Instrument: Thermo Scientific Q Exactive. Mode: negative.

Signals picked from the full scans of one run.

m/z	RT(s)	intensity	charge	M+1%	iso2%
576.287	412	2.3e5	-	-	-
544.268	412	2.2e5	-	-	-
313.239	412	2.1e5	-	-	-
524.299	413	1.2e6	1	28	34
478.295	413	6.1e5	1	37	-
496.269	413	5.9e5	1	26	-
97.066	413	3.0e5	-	-	-
488.247	413	2.8e5	-	-	-
439.484	413	2.7e5	-	-	-
410.201	413	2.7e5	-	-	-
528.286	413	2.5e5	-	-	-
496.248	413	2.5e5	-	-	-
300.985	413	4.2e5	-	-	-
514.661	413	2.4e5	-	-	-
677.000	413	2.3e5	-	-	-
595.289	413	2.2e5	-	-	-
192.067	413	5.4e5	-	-	-
571.289	413	5.0e5	1	30	-
304.979	413	3.1e5	-	-	-
553.991	413	3.1e5	-	-	-
462.287	413	2.9e5	-	-	-
70.927	414	2.3e5	-	-	-
231.078	414	2.8e5	-	-	-
302.982	414	7.1e5	-	-	-
299.223	414	2.7e5	-	-	-
482.654	415	3.0e5	-	-	-
595.498	415	2.7e5	-	-	-
589.326	415	2.3e5	-	-	-
127.017	415	3.5e5	-	-	-
72.923	415	2.1e5	-	-	-
382.486	415	1.1e6	-	-	-
516.991	415	4.8e5	-	-	-
357.982	416	1.3e6	-	-	-
127.943	416	1.2e6	-	-	-
381.488	416	8.0e5	-	-	-
695.999	416	5.3e5	-	-	-
446.653	416	4.2e5	-	-	-
246.992	416	3.3e5	-	-	-
70.965	416	2.9e5	-	-	-
72.963	416	2.5e5	-	-	-
519.320	416	2.4e5	-	-	-
462.324	416	3.9e5	-	-	-
659.997	416	3.1e5	-	-	-
412.982	416	2.3e5	-	-	-
444.656	416	5.3e5	-	-	-
380.489	416	3.7e5	-	-	-
277.478	416	3.3e5	-	-	-
178.051	416	2.8e5	-	-	-
459.994	416	2.4e5	-	-	-
327.486	416	1.2e6	-	-	-
542.494	416	2.7e5	-	-	-
496.994	417	5.1e5	-	-	-
352.989	417	4.9e5	-	-	-
465.985	417	4.5e5	-	-	-
411.984	417	9.9e5	-	-	-
410.985	417	8.2e5	-	-	-
445.322	417	5.7e5	-	-	-
517.324	417	4.4e5	-	-	-
385.482	417	4.3e5	-	-	-
513.996	417	4.0e5	-	-	-
783.006	417	3.9e5	-	-	-
518.988	417	3.1e5	-	-	-
766.004	417	3.0e5	-	-	-
606.993	417	2.2e5	-	-	-
661.329	417	2.1e5	-	-	-
463.988	417	1.2e6	-	-	-
91.967	417	1.1e6	-	-	-
498.325	417	9.9e5	-	-	-
490.490	417	8.9e5	-	-	-
384.483	417	8.1e5	-	-	-
110.917	417	6.9e5	-	-	-
276.480	417	5.2e5	-	-	-
285.207	417	4.7e5	-	-	-
519.987	417	3.1e5	-	-	-
479.992	417	3.1e5	-	-	-
498.263	417	3.1e5	-	-	-
501.654	417	2.7e5	-	-	-
605.662	417	2.2e5	-	-	-
331.480	418	1.3e6	-	-	-
498.991	418	1.0e6	-	-	-
353.988	418	9.4e5	-	-	-
437.487	418	7.1e5	-	-	-
694.668	418	6.5e5	-	-	-
434.491	418	4.8e5	-	-	-
840.003	418	4.2e5	-	-	-
274.483	418	3.7e5	-	-	-
326.488	418	3.4e5	-	-	-
429.651	418	2.9e5	-	-	-
413.981	418	2.7e5	-	-	-
464.987	418	1.5e6	-	-	-
460.993	418	1.3e6	-	-	-
299.986	418	1.3e6	-	-	-
199.970	418	1.3e6	-	-	-
408.988	418	1.0e6	-	-	-
461.991	418	9.6e5	-	-	-
517.990	418	9.5e5	-	-	-
500.322	418	7.2e5	-	-	-
488.493	418	7.1e5	-	-	-
275.481	418	6.1e5	-	-	-
466.984	418	5.4e5	-	-	-
516.658	418	5.1e5	-	-	-
551.994	418	4.8e5	-	-	-
438.485	418	4.7e5	-	-	-
492.487	418	4.7e5	-	-	-
426.323	418	4.3e5	-	-	-
487.494	418	4.2e5	-	-	-
480.657	418	4.1e5	-	-	-
551.328	418	3.8e5	-	-	-
443.991	418	3.6e5	-	-	-
481.989	418	3.4e5	-	-	-
406.991	418	3.4e5	-	-	-
405.992	418	3.1e5	-	-	-
359.979	418	3.0e5	-	-	-
544.491	418	2.9e5	-	-	-
479.325	418	2.9e5	-	-	-
121.033	418	2.9e5	-	-	-
642.330	418	2.7e5	-	-	-
782.342	418	2.7e5	-	-	-
766.670	418	2.5e5	-	-	-
835.343	418	2.4e5	-	-	-
172.098	418	2.4e5	-	-	-
569.995	418	2.3e5	-	-	-
606.329	418	2.2e5	-	-	-
407.990	418	1.2e6	-	-	-
499.657	418	1.1e6	-	-	-
358.980	418	1.1e6	-	-	-
489.491	418	9.1e5	-	-	-
435.489	418	8.9e5	-	-	-
436.488	418	8.8e5	-	-	-
497.659	418	8.4e5	-	-	-
838.007	418	8.0e5	-	-	-
319.241	418	5.2e5	1	24	-
514.994	418	3.8e5	-	-	-
159.025	418	3.7e5	-	-	-
447.319	418	3.5e5	-	-	-
543.493	418	3.4e5	-	-	-
697.330	418	3.3e5	-	-	-
596.496	418	2.6e5	-	-	-
658.001	418	2.2e5	-	-	-
305.977	419	9.9e5	-	-	-
146.967	419	5.6e5	-	-	-
332.479	419	5.6e5	-	-	-
291.210	419	3.7e5	-	-	-
597.495	419	2.6e5	-	-	-
383.485	419	1.1e6	-	-	-
491.488	419	7.0e5	-	-	-
944.013	419	2.2e5	-	-	-
71.014	419	7.4e5	-	-	-
252.974	419	6.0e5	-	-	-
837.341	419	5.6e5	1	21	-
428.320	419	4.9e5	-	-	-
428.985	419	4.5e5	-	-	-
785.004	419	3.8e5	-	-	-
409.321	419	3.0e5	-	-	-
105.019	419	2.4e5	-	-	-
203.042	420	4.9e5	-	-	-
145.070	420	4.6e5	-	-	-
139.043	420	3.1e5	-	-	-
146.046	420	2.9e5	-	-	-
129.039	420	2.7e5	-	-	-
158.082	420	7.8e5	-	-	-
838.672	420	4.4e5	-	-	-
102.020	420	3.8e5	-	-	-
100.040	420	2.2e5	-	-	-
695.333	420	6.8e5	-	-	-
103.023	420	4.5e5	-	-	-
458.996	420	3.1e5	-	-	-
307.974	420	2.5e5	-	-	-
147.049	420	2.5e5	-	-	-
143.035	420	2.3e5	-	-	-
165.032	420	2.3e5	-	-	-
178.950	420	2.3e5	-	-	-
568.996	420	2.3e5	-	-	-
251.069	420	2.2e5	-	-	-
131.035	421	1.2e6	-	-	-
464.302	421	6.0e5	-	-	-
660.663	421	2.4e5	-	-	-
146.028	421	2.2e5	-	-	-
144.030	421	6.6e5	-	-	-
164.012	421	2.9e5	-	-	-
193.070	421	2.2e5	-	-	-
137.001	421	4.2e5	-	-	-
223.038	421	3.0e5	-	-	-
159.086	422	7.1e5	-	-	-
94.991	422	2.2e5	-	-	-
198.954	424	5.2e5	-	-	-
157.051	424	3.3e5	-	-	-
90.011	424	2.2e5	-	-	-
88.004	424	8.6e5	-	-	-
201.077	424	3.9e5	-	-	-
127.040	424	6.5e5	-	-	-
187.098	424	5.9e5	-	-	-
216.981	424	5.4e5	-	-	-
144.067	424	4.6e5	-	-	-
117.056	424	3.7e5	-	-	-
148.864	424	2.8e5	-	-	-
108.902	424	2.7e5	-	-	-
159.066	425	8.1e5	-	-	-
144.870	425	9.2e5	-	-	-
96.922	425	8.2e5	-	-	-
330.919	425	4.2e5	1	28	-
161.045	425	3.1e5	-	-	-
252.942	425	3.0e5	-	-	-
208.061	425	2.6e5	-	-	-
130.889	426	4.0e5	-	-	-
146.867	426	8.4e5	-	-	-
332.916	426	2.2e5	-	-	-
210.932	427	4.4e5	-	-	-
227.087	427	3.1e5	-	-	-
164.840	427	1.2e6	-	-	-
208.935	427	9.2e5	-	-	-
317.162	427	8.1e5	1	18	-
99.009	427	6.6e5	-	-	-
220.971	427	2.7e5	-	-	-
138.056	427	2.6e5	-	-	-
204.043	427	1.5e6	1	8	32
166.835	427	5.1e5	-	-	-
155.911	427	4.7e5	-	-	-
231.087	427	4.2e5	-	-	-
227.093	427	3.3e5	-	-	-
137.024	427	2.9e5	-	-	-
171.066	427	2.7e5	-	-	-
203.056	427	2.6e5	-	-	-
128.999	427	2.5e5	-	-	-
162.842	428	1.3e6	-	-	-
303.070	428	1.1e6	-	-	-
150.056	428	9.7e5	-	-	-
130.957	428	8.7e5	-	-	-
77.015	428	8.3e5	-	-	-
256.040	428	6.2e5	-	-	-
157.908	428	3.8e5	-	-	-
257.103	428	2.7e5	-	-	-
168.832	428	2.7e5	-	-	-
168.914	428	2.5e5	-	-	-
122.061	428	2.4e5	-	-	-
185.082	428	2.4e5	-	-	-
72.993	428	2.2e5	-	-	-
98.025	428	7.0e5	-	-	-
167.066	428	5.5e5	-	-	-
217.072	428	3.3e5	-	-	-
112.040	428	2.6e5	-	-	-
247.082	428	4.6e5	-	-	-
166.051	428	3.5e5	-	-	-
227.202	428	2.6e5	-	-	-
87.009	428	1.6e6	-	-	-
256.236	428	7.6e5	-	-	-
118.969	428	7.3e5	-	-	-
235.072	428	7.2e5	1	14	-
192.959	428	6.9e5	-	-	-
284.268	428	6.9e5	-	-	-
74.024	428	3.0e5	-	-	-
175.025	428	2.7e5	-	-	-
152.884	428	2.7e5	-	-	-
224.068	429	6.1e5	-	-	-
145.016	429	3.8e5	-	-	-
339.123	429	3.4e5	-	-	-
272.035	429	2.6e5	-	-	-
327.993	429	2.5e5	-	-	-
304.150	429	7.5e5	-	-	-
319.140	429	3.3e5	-	-	-
194.956	429	2.3e5	-	-	-
215.056	429	7.3e5	-	-	-
150.887	429	2.4e5	-	-	-
213.077	429	2.1e5	-	-	-
261.055	430	7.9e5	1	13	-
94.965	430	7.3e5	-	-	-
214.072	430	7.2e5	-	-	-
191.020	430	6.8e5	-	-	-
157.087	430	4.5e5	-	-	-
322.077	430	4.4e5	-	-	-
282.040	430	4.2e5	-	-	-
151.040	430	3.1e5	-	-	-
309.043	430	7.9e5	-	-	-
105.038	430	4.4e5	-	-	-
102.018	430	3.8e5	-	-	-
132.954	430	3.5e5	-	-	-
311.040	430	3.3e5	-	-	-
121.944	430	2.8e5	-	-	-
113.024	430	2.7e5	-	-	-
229.108	430	2.6e5	-	-	-
131.071	430	2.6e5	-	-	-
259.119	430	2.3e5	-	-	-
273.067	430	7.6e5	-	-	-
182.930	430	7.4e5	1	15	50
90.019	430	5.4e5	-	-	-
234.048	430	3.9e5	-	-	-
140.963	430	2.6e5	-	-	-
293.014	430	2.4e5	-	-	-
257.140	430	2.2e5	-	-	-
134.865	430	2.2e5	-	-	-
258.055	431	1.0e6	1	11	-
111.020	431	8.5e5	-	-	-
257.176	431	8.4e5	-	-	-
101.061	431	5.6e5	-	-	-
281.249	431	5.0e5	-	-	-
171.103	431	4.6e5	-	-	-
146.008	431	3.5e5	-	-	-
175.061	431	2.8e5	-	-	-
119.947	431	7.3e5	-	-	-
299.187	431	2.5e5	-	-	-
112.988	431	2.2e5	-	-	-
187.061	431	6.4e5	-	-	-
229.072	431	4.2e5	-	-	-
148.040	431	2.8e5	-	-	-
195.007	431	2.4e5	-	-	-
245.067	431	2.2e5	-	-	-
221.034	432	1.1e6	-	-	-
97.029	432	7.0e5	-	-	-
219.087	432	5.4e5	-	-	-
173.004	432	4.5e5	-	-	-
132.868	432	3.7e5	-	-	-
145.016	432	3.4e5	-	-	-
253.032	432	2.9e5	-	-	-
218.034	432	2.8e5	-	-	-
141.071	432	2.3e5	-	-	-
195.030	432	1.4e6	1	14	-
273.171	432	1.1e6	1	18	-
209.949	432	1.0e6	-	-	-
85.029	432	9.2e5	-	-	-
91.031	432	7.6e5	-	-	-
294.032	432	7.5e5	-	-	-
194.046	432	4.0e5	-	-	-
228.009	432	3.7e5	-	-	-
244.163	432	2.8e5	-	-	-
74.024	432	2.8e5	-	-	-
243.087	432	2.7e5	-	-	-
217.108	432	2.6e5	-	-	-
233.017	432	2.5e5	-	-	-
155.010	432	7.1e5	-	-	-
366.142	432	6.3e5	1	16	-
173.009	432	5.3e5	-	-	-
176.002	432	3.2e5	-	-	-
296.029	432	2.8e5	-	-	-
225.017	432	2.7e5	-	-	-
285.171	432	2.6e5	-	-	-
243.124	432	2.3e5	-	-	-
246.056	433	4.7e5	-	-	-
192.030	433	3.3e5	-	-	-
183.061	433	4.0e5	-	-	-
226.012	433	1.0e6	-	-	-
129.092	434	3.4e5	-	-	-
118.041	434	3.3e5	-	-	-
140.965	434	2.5e5	-	-	-
145.016	435	2.6e5	-	-	-
259.155	435	5.2e5	-	-	-
632.301	435	3.3e5	1	40	-
303.083	435	3.0e5	-	-	-
135.045	435	2.5e5	-	-	-
279.233	435	4.7e5	-	-	-
268.997	435	3.4e5	-	-	-
142.998	436	1.7e6	-	-	-
329.085	436	1.6e6	-	-	-
136.052	436	2.8e5	-	-	-
125.900	436	2.3e5	-	-	-
120.035	436	2.3e5	-	-	-
91.031	436	1.2e6	-	-	-
188.957	436	3.0e5	-	-	-
99.009	437	9.4e5	-	-	-
303.233	437	4.0e5	-	-	-
236.005	437	3.2e5	-	-	-
134.047	437	1.5e6	-	-	-
90.028	438	7.3e5	-	-	-
191.044	438	3.3e5	-	-	-
106.041	438	3.8e5	-	-	-
83.025	438	3.0e5	-	-	-
215.093	439	6.5e5	1	12	-
174.017	439	3.8e5	-	-	-
243.082	439	2.7e5	-	-	-
254.015	439	1.4e6	-	-	-
125.900	439	2.5e5	-	-	-
390.295	439	2.2e5	-	-	-
141.072	439	2.9e5	-	-	-
140.964	440	3.6e5	-	-	-
127.001	440	3.9e5	-	-	-
266.090	440	2.8e5	-	-	-
185.043	441	2.4e5	-	-	-
125.900	444	2.1e5	-	-	-
125.900	445	2.2e5	-	-	-
74.024	445	3.0e5	-	-	-
141.070	446	3.5e5	-	-	-
133.051	446	2.6e5	-	-	-
157.037	448	1.2e6	-	-	-
389.291	448	8.5e5	-	-	-
179.038	449	6.2e5	-	-	-
140.963	449	3.6e5	-	-	-
218.208	450	2.9e5	-	-	-
322.077	451	4.2e5	-	-	-
229.144	451	3.0e5	-	-	-
276.062	451	2.4e5	-	-	-
146.082	452	3.6e5	-	-	-
220.107	452	2.9e5	-	-	-
437.214	452	5.0e5	1	20	-
140.963	453	3.9e5	-	-	-
300.107	453	2.2e5	-	-	-
181.014	453	2.4e5	-	-	-
88.040	453	2.2e5	-	-	-
234.976	453	3.2e5	-	-	-
303.081	454	2.2e5	-	-	-
141.070	454	3.7e5	-	-	-
223.020	455	4.7e5	-	-	-
